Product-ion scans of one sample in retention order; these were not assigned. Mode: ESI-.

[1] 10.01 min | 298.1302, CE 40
m/z (Th)	184.0426	60.9739	166.0326	86.0192	108.8779
RelativeIntensity	1000	316	195	59	55

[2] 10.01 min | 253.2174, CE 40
m/z (Th)	253.2172	131.0044
RelativeIntensity	1000	11

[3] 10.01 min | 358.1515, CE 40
m/z (Th)	59.0126	184.0428	298.1300	301.7749	249.7267
RelativeIntensity	1000	558	415	181	153

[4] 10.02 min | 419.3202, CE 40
m/z (Th)	59.0128	287.0992	301.7934	61.9871	254.1736	348.7140	111.0980
RelativeIntensity	1000	301	287	279	242	237	220

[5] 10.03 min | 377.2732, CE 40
m/z (Th)	281.7370	66.0261	165.4361	64.1612	269.5529	118.2933	284.3629	56.3713	85.2288	97.9408
RelativeIntensity	1000	938	899	897	857	839	822	774	773	758

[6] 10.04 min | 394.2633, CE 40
m/z (Th)	61.9872	59.0127	301.8103	301.7763	312.1717	309.1728	177.9091	99.0625
RelativeIntensity	1000	391	310	272	209	158	148	144

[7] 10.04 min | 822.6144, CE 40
m/z (Th)	61.9871	301.8041	301.7695	500.0988	777.7221	510.5555	285.7833
RelativeIntensity	1000	51	45	40	36	36	36

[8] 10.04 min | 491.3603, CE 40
m/z (Th)	301.7971	215.7777	294.3689	64.0880	399.9384
RelativeIntensity	1000	468	382	377	355

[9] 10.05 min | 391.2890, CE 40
m/z (Th)	59.0125	301.8058	331.2689
RelativeIntensity	1000	31	18

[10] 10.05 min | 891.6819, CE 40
m/z (Th)	831.6561	699.5644	741.6068	301.8039	169.1842
RelativeIntensity	1000	941	927	539	479

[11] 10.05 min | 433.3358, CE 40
m/z (Th)	59.0126	117.0007	139.9585	56.9135
RelativeIntensity	1000	102	101	97

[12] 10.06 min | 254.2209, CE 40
m/z (Th)	254.2208	87.6212	106.3233
RelativeIntensity	1000	64	63

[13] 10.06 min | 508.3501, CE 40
m/z (Th)	61.9870	59.0127	301.7993	295.0519	345.9850	53.0092
RelativeIntensity	1000	435	269	235	228	188

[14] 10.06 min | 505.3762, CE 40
m/z (Th)	59.0126	301.7803	445.3539	331.2673	378.9064	491.4127
RelativeIntensity	1000	91	59	36	24	21

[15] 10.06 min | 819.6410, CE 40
m/z (Th)	627.5217	759.6131	301.7932	105.8817
RelativeIntensity	1000	507	182	87

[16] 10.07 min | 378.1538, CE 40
m/z (Th)	61.9869	378.1553	293.1765	221.1555	301.7761	220.1488	236.1060
RelativeIntensity	1000	849	414	382	280	246	235

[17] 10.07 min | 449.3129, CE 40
m/z (Th)	301.7971	226.8787	445.4375	99.0442	238.8380	355.6666	64.9801	414.8516
RelativeIntensity	1000	644	639	610	603	602	580	569

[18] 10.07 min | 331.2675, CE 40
m/z (Th)	331.2678	313.2574	295.2447	172.0662
RelativeIntensity	1000	212	193	60

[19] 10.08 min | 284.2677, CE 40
m/z (Th)	284.2679	241.8144	138.5985	81.7565	71.4962	109.4955	67.0876	67.3005
RelativeIntensity	1000	41	39	38	35	35	34	32

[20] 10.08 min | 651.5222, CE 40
m/z (Th)	59.0126	301.7934	362.5174	72.7829	141.6031	57.6107
RelativeIntensity	1000	266	189	177	172	171

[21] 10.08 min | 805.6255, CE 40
m/z (Th)	627.5265	759.6217	301.7812	607.4918
RelativeIntensity	1000	567	494	265

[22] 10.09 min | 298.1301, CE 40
m/z (Th)	184.0425	60.9738	166.0320	164.0170	60.9709	95.8546	56.0140	65.9439	113.1391
RelativeIntensity	1000	357	207	88	80	65	57	54	51

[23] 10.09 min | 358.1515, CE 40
m/z (Th)	59.0126	184.0430	298.1305	264.7319	276.7877	61.9873
RelativeIntensity	1000	509	406	164	148	135

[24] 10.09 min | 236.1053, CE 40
m/z (Th)	236.1052	177.0916	192.1154	61.9872	134.8850
RelativeIntensity	1000	444	348	198	124

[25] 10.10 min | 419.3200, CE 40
m/z (Th)	59.0125	301.7884	357.9574	255.2341	61.9875	263.8304
RelativeIntensity	1000	425	268	268	217	216

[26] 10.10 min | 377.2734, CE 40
m/z (Th)	301.7864	61.9871	108.8770	354.8454	365.2209	93.0178
RelativeIntensity	1000	792	701	681	660	583

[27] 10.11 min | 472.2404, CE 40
m/z (Th)	61.9870	301.7928	355.7726	59.9609
RelativeIntensity	1000	196	125	117

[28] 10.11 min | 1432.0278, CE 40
m/z (Th)	1432.0281	255.2331	152.9948	283.2639	281.2484	701.5150	673.4824	301.7945	419.2560	322.8476
RelativeIntensity	1000	626	615	609	520	296	267	153	100	79

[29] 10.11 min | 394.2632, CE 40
m/z (Th)	61.9870	301.7805	59.0127	309.1766	134.0128	376.9879	312.1734
RelativeIntensity	1000	276	246	176	175	172	168

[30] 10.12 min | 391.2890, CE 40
m/z (Th)	59.0125	301.7818	331.2667
RelativeIntensity	1000	27	24

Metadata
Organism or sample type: Homo sapiens; Rickettsia parkeri
Instrument: Thermo Q Exactive HF hybrid Orbitrap
Time: 4 days
Treatment: Rickettsia parkeri infection
Strain: A549
Material: A549 cells
Study: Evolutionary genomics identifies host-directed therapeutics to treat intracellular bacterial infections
